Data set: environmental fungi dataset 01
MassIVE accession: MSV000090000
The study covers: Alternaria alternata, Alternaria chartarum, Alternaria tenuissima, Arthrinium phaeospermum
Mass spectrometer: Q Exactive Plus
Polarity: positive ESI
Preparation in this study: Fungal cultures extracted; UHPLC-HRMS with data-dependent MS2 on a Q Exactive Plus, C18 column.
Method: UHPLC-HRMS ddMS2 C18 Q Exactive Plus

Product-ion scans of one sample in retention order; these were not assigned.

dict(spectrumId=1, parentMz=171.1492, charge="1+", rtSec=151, mz=[53.940,55.055,69.070,72.045,83.086,88.953,89.071,97.008,97.101,121.950,126.955,144.967,148.019,171.149], intensity=[2,10,3,53,16,2,55,4,1,2,4,5,5,100])

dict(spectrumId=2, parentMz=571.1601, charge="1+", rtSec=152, mz=[243.065,271.060,286.083,571.160], intensity=[27,26,100,8])

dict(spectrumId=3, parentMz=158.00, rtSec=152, mz=[78.998,97.008,106.992,125.003,139.018,158.003], intensity=[15,49,29,100,4,2])

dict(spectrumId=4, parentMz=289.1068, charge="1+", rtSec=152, mz=[95.049,155.086,190.062,197.060,205.086,211.076,213.054,228.078,229.086,243.102,247.096,256.074,271.096,289.107], intensity=[2,2,3,2,5,2,3,7,5,10,40,4,26,100])

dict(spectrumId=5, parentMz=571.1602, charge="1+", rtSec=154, mz=[243.065,271.060,286.083,571.159], intensity=[27,26,100,9])

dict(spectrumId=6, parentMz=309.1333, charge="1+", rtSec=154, mz=[55.055,79.055,81.071,95.086,99.081,123.044,123.081,141.091,167.034,169.050,193.050,195.029,199.086,291.122], intensity=[9,9,75,9,100,39,8,15,25,28,9,14,7,10])

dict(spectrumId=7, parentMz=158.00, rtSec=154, mz=[78.998,97.008,106.992,125.003,139.018,148.019,158.003], intensity=[15,50,28,100,5,2,3])

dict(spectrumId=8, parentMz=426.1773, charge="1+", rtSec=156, mz=[67.012,81.071,123.081,136.062,167.034,195.028,426.177], intensity=[3,6,2,72,17,7,100])

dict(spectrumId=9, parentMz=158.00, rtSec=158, mz=[78.998,97.008,106.992,125.003,139.018,158.003], intensity=[14,48,28,100,5,3])

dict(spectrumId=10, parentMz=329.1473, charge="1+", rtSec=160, mz=[95.050,98.985,182.079,188.068,301.070,329.147], intensity=[1,1,21,16,1,100])

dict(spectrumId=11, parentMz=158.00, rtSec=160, mz=[78.998,97.008,106.992,125.003,139.018,148.018,158.003], intensity=[16,52,28,100,4,3,2])

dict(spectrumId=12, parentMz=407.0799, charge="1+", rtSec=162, mz=[201.054,229.050,242.058,257.081,258.035,270.051,271.060,273.058,285.076,286.084,286.116,318.056,361.074,407.079], intensity=[3,10,3,7,6,13,20,3,50,80,3,6,7,100])

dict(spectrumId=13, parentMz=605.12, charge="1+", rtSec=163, mz=[243.065,271.060,277.026,286.084,305.021,320.045,605.123], intensity=[26,25,6,100,4,15,5])

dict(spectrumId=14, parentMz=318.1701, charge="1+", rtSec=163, mz=[65.930,67.055,70.066,95.050,249.112,318.169], intensity=[5,4,100,10,15,7])

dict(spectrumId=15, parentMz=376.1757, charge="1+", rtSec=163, mz=[65.039,67.055,83.013,95.050,128.071,181.050,181.086,207.066,249.112], intensity=[6,49,4,96,3,17,6,6,100])

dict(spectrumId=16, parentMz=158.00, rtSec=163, mz=[78.998,97.008,106.992,125.003,139.018,148.019], intensity=[15,47,27,100,4,2])

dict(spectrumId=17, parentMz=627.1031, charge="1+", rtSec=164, mz=[286.086,308.065,308.100,342.027,627.103], intensity=[1,62,2,16,100])

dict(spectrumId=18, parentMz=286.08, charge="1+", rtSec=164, mz=[187.075,197.059,213.055,214.062,225.055,226.063,243.065,271.060,286.084], intensity=[1,2,2,1,1,1,37,21,100])

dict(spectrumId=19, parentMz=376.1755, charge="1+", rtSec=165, mz=[65.039,67.055,95.050,136.062,181.050,181.086,207.066,249.112], intensity=[3,46,100,4,17,3,6,95])

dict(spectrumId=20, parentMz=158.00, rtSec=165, mz=[78.998,97.008,106.992,125.003,139.018,148.019,158.003], intensity=[15,49,29,100,5,3,3])

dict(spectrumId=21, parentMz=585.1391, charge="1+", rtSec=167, mz=[243.065,271.060,286.083], intensity=[23,25,100])

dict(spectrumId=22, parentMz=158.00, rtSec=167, mz=[78.998,97.008,106.992,125.003,139.018,148.019,158.003], intensity=[15,48,28,100,4,3,2])

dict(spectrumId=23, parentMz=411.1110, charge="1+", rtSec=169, mz=[81.070,85.011,97.011,113.042,123.044,129.001,167.034,169.049,199.079,243.069,393.100,411.110], intensity=[3,12,2,4,100,4,5,80,12,54,4,11])

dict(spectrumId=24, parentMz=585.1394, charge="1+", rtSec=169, mz=[243.065,271.060,286.084], intensity=[26,26,100])

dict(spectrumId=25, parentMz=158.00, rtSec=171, mz=[78.998,97.008,106.992,125.003,139.018,148.019], intensity=[15,51,29,100,5,2])

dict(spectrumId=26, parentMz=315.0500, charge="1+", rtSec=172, mz=[159.045,213.055,227.034,230.021,244.037,245.045,255.029,269.044,272.032,273.040,283.024,297.040,300.027,315.050], intensity=[1,4,1,1,2,2,5,1,8,3,2,27,15,100])

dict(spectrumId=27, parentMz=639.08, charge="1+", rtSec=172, mz=[65.983,277.026,305.021,320.045], intensity=[3,26,19,100])

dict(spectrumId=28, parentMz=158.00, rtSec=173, mz=[78.998,97.008,106.992,125.003,139.018,148.019,158.003], intensity=[13,49,28,100,5,3,3])

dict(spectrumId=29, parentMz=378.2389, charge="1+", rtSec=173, mz=[55.055,67.070,69.071,72.082,86.097,120.081,166.086,185.165,213.160,265.154,378.239], intensity=[5,2,8,48,100,10,9,57,78,9,24])

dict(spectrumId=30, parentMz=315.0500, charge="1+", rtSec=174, mz=[159.044,213.055,227.034,230.021,244.037,245.044,255.029,272.031,273.039,283.023,285.040,297.039,300.027,315.050], intensity=[1,6,2,1,3,3,7,9,3,2,2,36,17,100])

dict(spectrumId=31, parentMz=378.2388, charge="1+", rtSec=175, mz=[55.055,69.071,72.082,86.097,120.081,166.087,185.165,213.160,265.155,279.170,378.239], intensity=[4,9,64,100,10,8,65,85,3,7,22])

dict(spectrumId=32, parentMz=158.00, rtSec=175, mz=[78.998,97.008,106.992,125.003,139.018,148.019,158.003], intensity=[13,47,27,100,5,2,3])

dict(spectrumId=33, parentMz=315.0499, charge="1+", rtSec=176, mz=[213.055,230.021,244.036,245.045,255.029,259.097,269.044,272.031,273.039,283.025,297.039,297.148,300.027,315.050], intensity=[3,2,2,2,6,1,1,7,3,2,19,2,18,100])

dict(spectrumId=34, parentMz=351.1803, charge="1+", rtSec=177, mz=[69.071,149.096,161.060,177.091,191.107,203.071,217.086,231.138,259.097,273.148,297.149,315.159,333.169,351.178], intensity=[28,13,19,15,15,18,6,30,17,28,22,100,28,8])

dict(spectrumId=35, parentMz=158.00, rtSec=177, mz=[78.998,97.008,106.992,125.003,139.018,148.019,158.003], intensity=[14,49,26,100,5,3,3])

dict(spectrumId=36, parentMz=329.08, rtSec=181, mz=[53.046,69.034,95.050,98.985,124.889,125.050,129.055,175.074,216.064,287.995,329.077], intensity=[5,9,6,11,5,6,15,5,6,6,100])

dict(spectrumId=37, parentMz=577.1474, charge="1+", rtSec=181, mz=[167.034,287.092,292.071,308.065,577.145], intensity=[2,2,50,30,100])

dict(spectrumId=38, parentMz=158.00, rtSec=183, mz=[78.998,97.008,106.992,125.003,139.018,148.019,158.003], intensity=[16,52,29,100,5,3,3])

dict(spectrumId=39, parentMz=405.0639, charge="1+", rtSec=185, mz=[67.012,241.031,259.042,269.026,273.022,282.053,287.037,297.076,315.032,317.047,325.071,341.048,377.068,405.064], intensity=[4,5,8,3,3,10,10,9,57,15,3,5,6,100])

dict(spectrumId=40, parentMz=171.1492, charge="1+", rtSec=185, mz=[53.940,55.055,69.071,72.045,83.086,89.072,97.008,126.956,130.008,135.117,144.966,147.964,148.018,171.149], intensity=[3,12,4,56,14,58,6,4,3,1,4,1,6,100])

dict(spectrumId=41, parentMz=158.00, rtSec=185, mz=[78.998,97.008,106.992,125.003,139.018,148.018,158.003], intensity=[14,50,27,100,5,2,2])

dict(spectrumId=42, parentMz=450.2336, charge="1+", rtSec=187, mz=[55.055,73.029,83.050,101.060,111.044,113.060,127.076,129.055,155.070,173.081,217.107,389.181,433.207,450.234], intensity=[10,3,22,3,20,5,5,4,72,16,14,11,100,35])

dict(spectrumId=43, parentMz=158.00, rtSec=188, mz=[78.998,97.008,106.992,125.003,139.018,148.019,158.003], intensity=[16,49,27,100,5,3,3])

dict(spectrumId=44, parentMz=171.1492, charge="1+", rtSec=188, mz=[53.940,55.055,69.071,72.045,83.086,89.072,97.008,120.024,126.956,128.951,144.966,146.961,148.018,171.149], intensity=[1,10,5,49,13,52,5,2,5,1,3,1,6,100])

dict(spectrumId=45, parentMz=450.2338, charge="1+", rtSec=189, mz=[55.055,67.055,83.050,111.045,113.060,127.076,129.054,155.070,173.081,217.107,304.165,389.180,433.207,450.234], intensity=[9,3,28,22,3,9,2,68,10,17,3,10,100,43])

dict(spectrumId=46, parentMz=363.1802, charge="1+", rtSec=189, mz=[65.901,65.905,67.055,95.050,161.060,203.070,217.086,235.096,245.082,285.148,313.144,331.153,345.170,363.178], intensity=[12,10,40,57,30,36,18,13,9,16,100,14,54,11])

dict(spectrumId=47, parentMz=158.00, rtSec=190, mz=[78.998,97.008,106.992,125.003,139.018,148.018,158.003], intensity=[15,49,27,100,5,3,2])

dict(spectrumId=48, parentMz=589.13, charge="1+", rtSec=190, mz=[227.070,243.065,255.065,261.031,270.089,271.060,286.083,289.026,304.050,320.045,589.127], intensity=[8,31,10,9,29,26,100,6,24,4,9])

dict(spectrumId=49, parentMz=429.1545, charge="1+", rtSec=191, mz=[65.039,67.055,95.050,98.985,135.044,181.050,249.112,289.108,333.096,361.089,367.153,379.102,411.141,429.154], intensity=[6,63,100,8,5,7,22,2,6,5,5,2,11,86])

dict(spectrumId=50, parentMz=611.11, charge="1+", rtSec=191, mz=[180.875,268.938,292.071,308.066,326.032,342.026,350.409,611.108], intensity=[1,1,44,18,7,9,1,100])

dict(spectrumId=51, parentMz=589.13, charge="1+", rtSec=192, mz=[227.070,243.065,255.065,261.031,270.089,271.060,277.027,286.083,289.025,304.050,320.044,589.123], intensity=[25,19,25,6,100,18,4,89,7,22,9,9])

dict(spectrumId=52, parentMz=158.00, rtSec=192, mz=[78.998,97.008,106.992,125.003,139.018,148.018,158.003], intensity=[14,50,26,100,5,3,4])

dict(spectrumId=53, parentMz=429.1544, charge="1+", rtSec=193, mz=[65.039,67.055,95.050,98.985,135.044,181.050,181.086,231.102,249.112,333.095,361.092,367.151,411.143,429.154], intensity=[10,66,100,11,5,8,3,3,37,3,3,3,24,88])

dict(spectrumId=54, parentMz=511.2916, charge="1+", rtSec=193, mz=[72.081,103.054,120.081,219.149,247.144,265.155,267.149,295.144,394.213,511.292], intensity=[25,4,100,18,9,18,7,2,2,46])

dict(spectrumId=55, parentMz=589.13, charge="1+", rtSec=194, mz=[227.070,243.065,255.066,261.031,270.088,271.060,286.083,289.025,304.049,320.045,589.123], intensity=[7,27,9,9,35,25,100,8,23,3,7])

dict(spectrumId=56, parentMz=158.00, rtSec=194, mz=[78.998,97.008,106.992,125.003,139.018,148.018,158.003], intensity=[15,50,26,100,4,3,3])

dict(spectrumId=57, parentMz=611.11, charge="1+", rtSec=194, mz=[97.089,101.993,149.904,167.034,241.158,292.070,308.065,326.031,342.025,611.106], intensity=[1,1,1,2,1,11,45,15,1,100])

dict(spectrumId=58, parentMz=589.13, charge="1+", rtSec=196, mz=[227.070,243.065,255.064,261.031,270.088,271.060,286.084,289.026,304.050,589.125], intensity=[2,23,2,8,9,22,100,5,23,6])

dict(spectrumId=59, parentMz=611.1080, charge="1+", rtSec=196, mz=[67.055,73.014,73.098,140.895,141.826,264.142,292.072,308.065,326.032,359.989,414.239,592.252,611.107], intensity=[2,2,1,1,1,1,6,48,19,2,1,1,100])

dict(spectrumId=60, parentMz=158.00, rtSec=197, mz=[57.071,78.998,97.008,102.092,106.992,125.003,139.018,148.019,158.003], intensity=[6,15,50,20,27,100,5,3,2])

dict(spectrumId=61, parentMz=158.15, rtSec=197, mz=[57.071,78.998,97.008,102.092,106.992,125.003,139.018,148.019,158.154], intensity=[7,15,48,21,29,100,5,3,74])

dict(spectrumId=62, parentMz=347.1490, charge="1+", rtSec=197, mz=[95.050,107.050,121.029,163.039,175.039,189.055,201.055,209.081,257.117,285.112,293.117,311.128,329.138,347.149], intensity=[8,6,7,16,45,4,11,22,6,16,6,24,100,7])

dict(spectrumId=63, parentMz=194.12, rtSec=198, mz=[58.066,82.934,107.050,135.044,137.060,141.970,142.978,149.060,170.973,194.118], intensity=[14,2,10,50,2,2,2,1,5,100])

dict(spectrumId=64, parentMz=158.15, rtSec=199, mz=[57.071,78.998,97.008,102.092,106.992,111.024,125.003,139.018,148.018,158.154], intensity=[6,14,49,22,27,2,100,5,3,73])

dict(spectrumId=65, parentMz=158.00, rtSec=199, mz=[57.071,78.998,97.008,102.092,106.992,125.003,139.018,148.019,158.003], intensity=[5,15,52,20,28,100,4,3,2])

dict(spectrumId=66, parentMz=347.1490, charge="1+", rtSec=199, mz=[95.050,107.049,121.028,163.039,175.039,189.054,201.054,209.081,257.118,285.112,293.118,311.128,329.138,347.148], intensity=[6,7,8,17,44,7,13,24,5,17,5,28,100,12])

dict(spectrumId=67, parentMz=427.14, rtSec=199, mz=[65.039,65.949,67.055,95.050,121.029,163.039,217.050,225.055,321.111,349.106,367.117,391.117,409.128,427.135], intensity=[8,28,72,100,20,21,8,8,7,25,57,10,49,60])

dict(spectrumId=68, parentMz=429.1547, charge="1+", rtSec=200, mz=[65.039,67.055,95.050,98.985,135.044,181.050,215.070,249.112,299.091,317.102,367.154,393.133,411.143,429.153], intensity=[10,64,100,16,6,10,20,45,11,14,35,5,60,52])

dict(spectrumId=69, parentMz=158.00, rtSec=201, mz=[57.071,78.998,97.008,102.092,106.992,125.003,139.018,148.019,158.003], intensity=[3,14,50,8,28,100,5,2,3])

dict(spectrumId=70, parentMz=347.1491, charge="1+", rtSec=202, mz=[67.055,95.050,107.050,121.028,163.039,175.039,189.056,199.039,201.054,209.081,285.113,311.128,329.138,347.148], intensity=[4,11,5,4,17,39,3,3,10,19,14,23,100,15])

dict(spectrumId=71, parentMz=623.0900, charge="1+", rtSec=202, mz=[261.031,277.026,289.026,304.050,305.021,320.045], intensity=[35,17,26,100,15,65])

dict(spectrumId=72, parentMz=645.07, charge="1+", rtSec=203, mz=[61.892,89.883,90.007,98.135,145.824,239.804,312.245,326.032,342.027,645.069], intensity=[1,1,1,1,1,1,1,44,27,100])

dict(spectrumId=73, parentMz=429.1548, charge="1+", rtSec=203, mz=[65.039,67.055,95.050,98.985,163.040,181.050,249.112,269.081,343.083,367.153,393.133,401.160,411.144,429.154], intensity=[4,62,100,12,3,5,30,3,8,4,4,4,57,67])

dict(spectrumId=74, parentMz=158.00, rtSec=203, mz=[57.071,78.998,97.008,102.092,106.992,125.003,139.018,148.019,158.003], intensity=[2,15,48,6,27,100,5,3,3])

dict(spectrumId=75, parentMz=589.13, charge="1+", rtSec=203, mz=[227.070,243.066,255.065,270.089,271.061,286.083,304.050,305.023,320.045,589.126], intensity=[24,4,24,100,4,21,6,2,12,6])

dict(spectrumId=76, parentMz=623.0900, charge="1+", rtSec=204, mz=[65.970,261.031,277.026,289.027,304.050,305.021,320.045,623.085], intensity=[7,23,16,18,100,12,65,3])

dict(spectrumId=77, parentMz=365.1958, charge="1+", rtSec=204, mz=[65.897,69.071,161.060,173.096,177.091,203.071,231.138,235.097,273.149,297.149,315.159,333.172,347.187,365.194], intensity=[32,40,23,18,19,44,35,13,47,15,100,7,26,13])

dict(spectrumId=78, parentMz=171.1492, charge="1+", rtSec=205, mz=[53.940,55.055,69.071,72.045,83.086,88.953,89.072,97.008,103.940,126.955,130.008,144.966,148.019,171.149], intensity=[1,10,4,55,16,3,56,5,1,3,3,5,7,100])

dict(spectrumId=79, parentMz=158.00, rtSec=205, mz=[78.998,97.008,102.092,106.992,125.003,139.018,148.018,158.003], intensity=[15,48,5,27,100,5,3,2])

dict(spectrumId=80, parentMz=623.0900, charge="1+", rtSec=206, mz=[261.031,277.026,289.026,304.050,305.021,320.045,623.083], intensity=[29,18,19,100,11,71,3])

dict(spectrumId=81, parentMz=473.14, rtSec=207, mz=[65.039,121.029,139.039,149.023,175.039,193.050,341.066,359.076,385.092,429.118,473.145], intensity=[6,9,3,83,4,26,8,8,21,25,100])

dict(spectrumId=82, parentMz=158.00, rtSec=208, mz=[78.998,97.008,102.092,106.992,125.003,139.018,148.018,158.003], intensity=[15,52,3,26,100,4,3,3])

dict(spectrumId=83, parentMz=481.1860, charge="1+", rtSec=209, mz=[67.055,95.050,151.039,190.062,191.070,233.081,363.124,391.155,392.163,481.186], intensity=[16,24,18,4,47,100,6,4,4,74])

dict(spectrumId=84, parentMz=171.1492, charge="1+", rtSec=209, mz=[53.940,55.055,69.071,72.045,83.086,88.953,89.072,97.008,120.024,126.955,130.008,144.966,148.018,171.149], intensity=[2,11,5,56,16,1,61,7,3,4,3,3,6,100])

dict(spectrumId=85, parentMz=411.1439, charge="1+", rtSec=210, mz=[65.039,67.055,83.013,95.050,121.029,201.054,215.034,265.086,283.096,343.083,393.133,411.144], intensity=[4,28,4,52,7,10,12,100,11,8,10,40])

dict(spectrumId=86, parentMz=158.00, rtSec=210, mz=[78.998,97.008,102.092,106.992,125.003,139.018,148.018,158.003], intensity=[16,51,3,30,100,4,4,3])

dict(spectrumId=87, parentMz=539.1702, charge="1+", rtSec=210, mz=[227.070,255.065,270.089,539.169], intensity=[26,26,100,12])

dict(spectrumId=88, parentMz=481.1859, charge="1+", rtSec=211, mz=[67.055,95.050,135.044,151.039,181.050,191.070,217.050,217.086,233.081,369.134,463.175,481.186], intensity=[16,20,4,17,3,43,4,5,100,3,13,51])

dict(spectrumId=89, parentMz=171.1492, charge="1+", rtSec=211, mz=[53.940,55.055,69.071,72.045,83.086,89.072,97.008,120.024,126.955,130.008,135.117,144.966,148.018,171.149], intensity=[2,11,5,54,15,64,5,2,3,3,2,3,6,100])

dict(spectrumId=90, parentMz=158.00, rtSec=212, mz=[78.998,97.008,102.092,106.992,125.003,139.018,148.019,158.003], intensity=[14,50,3,26,100,4,2,3])

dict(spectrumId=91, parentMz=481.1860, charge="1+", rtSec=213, mz=[67.055,79.055,95.050,135.044,151.039,175.112,190.062,191.070,203.107,217.050,233.081,369.134,463.175,481.186], intensity=[15,4,22,11,17,4,4,44,4,6,100,4,13,75])
